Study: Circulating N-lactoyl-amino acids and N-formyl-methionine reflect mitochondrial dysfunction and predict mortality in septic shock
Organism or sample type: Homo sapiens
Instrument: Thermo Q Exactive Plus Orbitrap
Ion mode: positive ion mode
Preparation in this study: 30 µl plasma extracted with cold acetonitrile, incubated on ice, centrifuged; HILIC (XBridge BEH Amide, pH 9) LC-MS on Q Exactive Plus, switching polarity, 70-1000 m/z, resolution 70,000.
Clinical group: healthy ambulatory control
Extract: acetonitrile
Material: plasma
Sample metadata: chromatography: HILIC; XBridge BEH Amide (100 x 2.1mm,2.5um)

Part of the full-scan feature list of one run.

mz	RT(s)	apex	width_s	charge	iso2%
143.118	125	8.9e4	12	-	-
87.398	125	5.2e4	12	-	-
302.243	125	4.9e4	17	-	-
353.168	125	3.3e4	18	-	-
117.066	125	2.9e4	6	-	-
105.110	125	2.9e4	36	-	-
155.081	126	8.8e4	22	-	-
780.455	126	7.6e4	12	-	-
245.194	126	6.3e4	17	-	-
603.534	126	3.7e4	8	-	-
432.280	126	3.3e4	7	-	-
127.095	126	3.2e4	16	-	-
381.354	126	3.1e4	8	-	-
125.000	127	2.4e5	8	-	-
507.364	127	5.7e4	21	-	-
174.112	127	5.0e4	29	-	-
598.315	127	4.7e4	21	-	-
172.097	127	4.6e4	28	-	-
101.034	127	3.8e4	52	-	-
880.588	127	3.8e4	5	-	-
615.243	127	2.9e4	6	-	-
212.118	129	4.4e5	16	-	-
75.055	129	1.2e5	12	-	-
522.387	129	7.0e4	16	-	-
496.215	129	4.4e4	21	-	-
214.089	129	4.2e4	52	-	-
166.026	129	3.5e4	23	-	-
256.263	129	3.5e4	16	-	-
342.253	129	3.4e4	19	-	-
85.028	129	3.2e4	18	-	-
127.075	129	2.9e4	26	-	-
80.049	130	5.8e5	13	-	-
340.248	130	2.4e5	21	-	-
527.379	130	1.7e5	27	-	-
479.333	130	6.6e4	14	-	-
124.039	130	4.0e4	81	-	-
71.073	130	3.4e4	13	-	-
211.107	130	3.0e4	5	-	-
114.091	131	5.0e5	23	-	-
570.355	131	3.8e5	27	-	-
